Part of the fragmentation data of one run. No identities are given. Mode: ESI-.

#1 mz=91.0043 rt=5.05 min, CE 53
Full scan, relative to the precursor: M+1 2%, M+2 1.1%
mz 75.409 intens 999
mz 68.053 intens 836
mz 50.135 intens 883

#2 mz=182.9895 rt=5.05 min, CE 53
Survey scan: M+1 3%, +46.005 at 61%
mz 112.987 intens 225
mz 68.996 intens 999

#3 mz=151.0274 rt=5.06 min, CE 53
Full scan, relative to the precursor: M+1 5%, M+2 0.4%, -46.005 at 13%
mz 127.036 intens 169
mz 115.842 intens 147
mz 109.025 intens 999
mz 109.019 intens 207
mz 108.022 intens 350
mz 91.992 intens 315
mz 76.973 intens 120
mz 67.002 intens 128
mz 65.998 intens 134

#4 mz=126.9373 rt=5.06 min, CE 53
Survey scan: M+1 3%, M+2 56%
mz 91.993 intens 414
mz 82.947 intens 999
mz 57.573 intens 184
mz 57.207 intens 141

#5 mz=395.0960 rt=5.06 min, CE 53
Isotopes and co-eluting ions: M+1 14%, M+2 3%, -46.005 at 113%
mz 289.683 intens 83
mz 268.108 intens 71
mz 151.028 intens 999
mz 126.033 intens 84
mz 108.022 intens 784
mz 91.990 intens 178
mz 79.905 intens 80
mz 70.904 intens 64
mz 65.999 intens 157

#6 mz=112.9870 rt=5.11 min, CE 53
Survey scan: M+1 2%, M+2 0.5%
mz 112.987 intens 31
mz 68.996 intens 999

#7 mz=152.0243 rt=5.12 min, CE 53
mz 127.035 intens 94
mz 109.025 intens 999
mz 109.019 intens 163
mz 108.022 intens 356
mz 91.992 intens 371
mz 90.961 intens 79
mz 67.002 intens 154
mz 65.999 intens 203

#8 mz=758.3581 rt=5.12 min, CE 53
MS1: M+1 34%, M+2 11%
mz 515.288 intens 531
mz 514.284 intens 183
mz 124.009 intens 64
mz 106.982 intens 70
mz 91.992 intens 30
mz 80.966 intens 158
mz 79.958 intens 999

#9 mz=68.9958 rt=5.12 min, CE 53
mz 61.433 intens 999
mz 53.158 intens 768

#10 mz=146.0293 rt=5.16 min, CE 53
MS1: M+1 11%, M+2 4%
mz 114.289 intens 886
mz 97.425 intens 993
mz 80.074 intens 871
mz 61.862 intens 763
mz 56.646 intens 735
mz 54.597 intens 999

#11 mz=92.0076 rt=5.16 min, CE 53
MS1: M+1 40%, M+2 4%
mz 81.034 intens 875
mz 52.720 intens 769
mz 51.098 intens 999

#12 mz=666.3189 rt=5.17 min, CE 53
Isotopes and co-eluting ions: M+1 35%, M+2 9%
mz 515.288 intens 499
mz 514.285 intens 143
mz 124.009 intens 43
mz 106.982 intens 103
mz 80.966 intens 120
mz 79.958 intens 999

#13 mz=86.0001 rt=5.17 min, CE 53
mz 86.000 intens 999
mz 80.421 intens 78
mz 61.146 intens 96
mz 59.962 intens 83
mz 58.730 intens 71

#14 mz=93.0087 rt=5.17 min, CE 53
mz 93.010 intens 999
mz 65.014 intens 747
mz 64.007 intens 366

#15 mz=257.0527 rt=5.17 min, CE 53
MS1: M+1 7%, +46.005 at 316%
mz 151.028 intens 682
mz 108.022 intens 846
mz 107.918 intens 270
mz 91.993 intens 999
mz 67.092 intens 254
mz 64.992 intens 205

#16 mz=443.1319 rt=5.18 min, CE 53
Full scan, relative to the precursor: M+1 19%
mz 258.113 intens 291
mz 127.053 intens 264
mz 118.012 intens 247
mz 92.885 intens 255
mz 91.991 intens 999

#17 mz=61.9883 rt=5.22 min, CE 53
mz 61.988 intens 999

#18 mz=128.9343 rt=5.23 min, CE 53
mz 103.011 intens 303
mz 100.541 intens 331
mz 84.944 intens 999
mz 75.645 intens 360
mz 72.674 intens 308
mz 67.429 intens 320
mz 64.426 intens 313

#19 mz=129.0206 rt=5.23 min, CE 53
mz 117.906 intens 166
mz 91.991 intens 999
mz 85.030 intens 166
mz 84.944 intens 259

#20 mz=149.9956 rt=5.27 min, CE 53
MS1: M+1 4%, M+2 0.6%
mz 149.995 intens 999
mz 129.887 intens 177
mz 106.006 intens 322
mz 103.959 intens 226
mz 91.990 intens 206
mz 75.013 intens 196
mz 72.074 intens 200

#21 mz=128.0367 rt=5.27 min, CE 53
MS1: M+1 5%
mz 128.037 intens 999
mz 91.991 intens 165
mz 54.555 intens 154
mz 53.282 intens 124
mz 52.645 intens 128
mz 51.635 intens 128
mz 51.552 intens 120

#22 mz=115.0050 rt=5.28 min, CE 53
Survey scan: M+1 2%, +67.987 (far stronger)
mz 99.653 intens 446
mz 91.989 intens 999
mz 89.943 intens 441
mz 71.303 intens 409
mz 71.014 intens 500
mz 52.346 intens 345

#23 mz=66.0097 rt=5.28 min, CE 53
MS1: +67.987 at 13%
mz 66.010 intens 999
mz 63.950 intens 21

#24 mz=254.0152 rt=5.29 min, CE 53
mz 91.989 intens 505
mz 80.812 intens 208
mz 80.132 intens 228
mz 61.988 intens 999
mz 52.581 intens 183
mz 50.832 intens 152

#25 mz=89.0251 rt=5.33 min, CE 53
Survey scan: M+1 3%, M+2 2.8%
mz 89.025 intens 999
mz 71.014 intens 25
mz 71.001 intens 20
mz 55.155 intens 17
mz 54.526 intens 19

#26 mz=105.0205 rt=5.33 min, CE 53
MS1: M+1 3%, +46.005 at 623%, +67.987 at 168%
mz 105.021 intens 999
mz 91.990 intens 159
mz 75.009 intens 354
mz 72.993 intens 440
mz 59.014 intens 194

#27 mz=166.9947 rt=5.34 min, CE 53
mz 122.834 intens 313
mz 91.992 intens 399
mz 90.864 intens 253
mz 68.996 intens 999

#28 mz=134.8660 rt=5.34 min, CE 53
mz 134.867 intens 999
mz 127.901 intens 187
mz 115.054 intens 185
mz 92.026 intens 914
mz 90.078 intens 185
mz 89.025 intens 288
mz 68.999 intens 147
mz 65.015 intens 175

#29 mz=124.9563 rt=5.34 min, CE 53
mz 123.361 intens 185
mz 120.748 intens 177
mz 109.621 intens 155
mz 108.312 intens 170
mz 96.961 intens 999
mz 78.380 intens 146

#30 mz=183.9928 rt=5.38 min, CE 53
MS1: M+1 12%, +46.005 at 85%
mz 151.020 intens 54
mz 113.991 intens 180
mz 112.987 intens 139
mz 91.993 intens 69
mz 69.999 intens 509
mz 68.996 intens 999
mz 65.923 intens 65
mz 52.978 intens 47

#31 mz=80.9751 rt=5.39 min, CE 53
mz 69.052 intens 999
mz 54.085 intens 895
mz 51.937 intens 893

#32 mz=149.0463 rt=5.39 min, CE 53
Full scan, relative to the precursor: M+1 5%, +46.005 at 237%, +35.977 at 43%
mz 127.908 intens 999
mz 71.014 intens 795
mz 61.966 intens 720
mz 59.014 intens 931

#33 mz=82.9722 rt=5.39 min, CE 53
mz 80.891 intens 999
mz 65.517 intens 896

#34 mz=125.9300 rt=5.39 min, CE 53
mz 125.930 intens 999
mz 72.036 intens 662
mz 65.600 intens 541
mz 62.294 intens 656
mz 60.406 intens 662
mz 51.265 intens 630

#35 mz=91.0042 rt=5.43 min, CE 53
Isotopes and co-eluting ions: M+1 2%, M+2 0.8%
mz 88.427 intens 999
mz 80.183 intens 895

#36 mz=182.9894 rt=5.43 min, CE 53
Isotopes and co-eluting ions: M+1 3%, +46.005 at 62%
mz 112.987 intens 251
mz 68.996 intens 999

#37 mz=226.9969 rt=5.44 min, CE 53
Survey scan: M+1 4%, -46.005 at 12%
mz 139.625 intens 926
mz 106.218 intens 897
mz 101.711 intens 931
mz 91.993 intens 923
mz 91.988 intens 999
mz 69.297 intens 759
mz 67.680 intens 774
mz 63.203 intens 754
mz 62.624 intens 783
mz 59.604 intens 818
mz 52.585 intens 781

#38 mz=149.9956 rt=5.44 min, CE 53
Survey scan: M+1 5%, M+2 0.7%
mz 108.022 intens 999
mz 91.993 intens 471
mz 88.029 intens 296
mz 81.947 intens 295
mz 53.898 intens 248

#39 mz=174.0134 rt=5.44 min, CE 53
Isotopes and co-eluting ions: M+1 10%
mz 151.355 intens 618
mz 150.470 intens 697
mz 146.750 intens 664
mz 113.869 intens 643
mz 105.628 intens 663
mz 97.576 intens 752
mz 91.990 intens 999
mz 86.684 intens 694
mz 67.439 intens 607

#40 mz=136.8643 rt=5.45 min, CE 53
mz 136.864 intens 999
mz 71.461 intens 531
mz 60.613 intens 404
mz 56.866 intens 451
mz 56.077 intens 525
mz 55.268 intens 414

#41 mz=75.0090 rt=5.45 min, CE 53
mz 75.009 intens 999
mz 67.375 intens 323
mz 54.103 intens 361

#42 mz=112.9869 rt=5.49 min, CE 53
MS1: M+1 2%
mz 112.987 intens 34
mz 68.996 intens 999

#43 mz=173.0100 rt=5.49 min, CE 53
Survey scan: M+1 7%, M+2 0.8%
mz 154.105 intens 93
mz 129.022 intens 192
mz 114.889 intens 95
mz 111.010 intens 140
mz 108.860 intens 100
mz 91.995 intens 210
mz 91.989 intens 317
mz 85.030 intens 999
mz 74.941 intens 102
mz 62.021 intens 82

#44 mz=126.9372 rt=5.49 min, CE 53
mz 91.991 intens 288
mz 82.947 intens 999
mz 80.050 intens 231
mz 55.878 intens 228

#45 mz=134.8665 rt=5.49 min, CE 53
mz 134.867 intens 987
mz 92.026 intens 999
mz 91.991 intens 208
mz 65.015 intens 342

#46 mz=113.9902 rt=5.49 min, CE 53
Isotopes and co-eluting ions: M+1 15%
mz 106.283 intens 584
mz 101.501 intens 566
mz 97.739 intens 617
mz 91.993 intens 949
mz 69.999 intens 999
mz 68.996 intens 558
mz 63.738 intens 537
mz 59.767 intens 575

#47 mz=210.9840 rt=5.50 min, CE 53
mz 110.575 intens 999
mz 76.825 intens 871

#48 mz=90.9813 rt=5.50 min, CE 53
mz 77.238 intens 999

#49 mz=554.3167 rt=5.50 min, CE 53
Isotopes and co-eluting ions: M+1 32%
mz 554.320 intens 680
mz 416.246 intens 211
mz 314.002 intens 189
mz 262.904 intens 177
mz 173.830 intens 177
mz 149.884 intens 192
mz 129.832 intens 158
mz 125.071 intens 169
mz 80.965 intens 160
mz 79.958 intens 999

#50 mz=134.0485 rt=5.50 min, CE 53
mz 134.049 intens 739
mz 116.009 intens 999
mz 91.990 intens 434
mz 72.017 intens 812

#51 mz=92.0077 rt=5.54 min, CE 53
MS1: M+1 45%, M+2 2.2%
mz 62.611 intens 999
mz 59.506 intens 918

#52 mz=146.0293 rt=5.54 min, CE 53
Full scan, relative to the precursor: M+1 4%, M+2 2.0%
mz 122.360 intens 932
mz 94.811 intens 999
mz 90.221 intens 969
mz 85.397 intens 885
mz 60.643 intens 879
mz 60.032 intens 796
mz 59.473 intens 815

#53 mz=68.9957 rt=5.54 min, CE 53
mz 53.490 intens 922
mz 51.979 intens 996
mz 51.237 intens 999

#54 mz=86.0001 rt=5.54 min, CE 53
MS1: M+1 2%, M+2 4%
mz 86.000 intens 999
mz 67.620 intens 102
mz 61.946 intens 94
mz 54.714 intens 87

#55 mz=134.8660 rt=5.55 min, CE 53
mz 134.867 intens 999
mz 92.026 intens 699
mz 91.991 intens 779
mz 89.026 intens 190
mz 78.999 intens 145
mz 65.014 intens 181

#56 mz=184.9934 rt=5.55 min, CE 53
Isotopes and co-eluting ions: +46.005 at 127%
mz 144.866 intens 335
mz 98.131 intens 276
mz 91.994 intens 746
mz 91.988 intens 999
mz 68.996 intens 904

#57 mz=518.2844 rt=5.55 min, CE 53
mz 518.290 intens 999
mz 449.742 intens 151
mz 412.719 intens 179
mz 405.159 intens 158
mz 91.992 intens 401
mz 81.953 intens 735
mz 79.958 intens 256
mz 79.041 intens 127

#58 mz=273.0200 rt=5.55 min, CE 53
mz 213.826 intens 994
mz 183.310 intens 999
mz 130.222 intens 832
mz 107.796 intens 928
mz 88.192 intens 905
mz 70.470 intens 831
mz 64.146 intens 773
mz 52.506 intens 662

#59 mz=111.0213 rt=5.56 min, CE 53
mz 106.446 intens 840
mz 91.990 intens 999
mz 82.636 intens 715
mz 54.761 intens 733
mz 54.149 intens 702

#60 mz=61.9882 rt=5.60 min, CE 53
mz 61.988 intens 999

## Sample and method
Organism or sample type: Mus musculus
Acquired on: Thermo Q Exactive Orbitrap
Material: duodenum intestinal content
Time: 4 h after injection
Treatment: vehicle (saline)
Sample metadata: chromatography: HILIC; Merck SeQuant ZIC-HILIC (150 x 2.1 mm, 5 µm); sample source: Intestinal content; treatment group: Vehicle
Title: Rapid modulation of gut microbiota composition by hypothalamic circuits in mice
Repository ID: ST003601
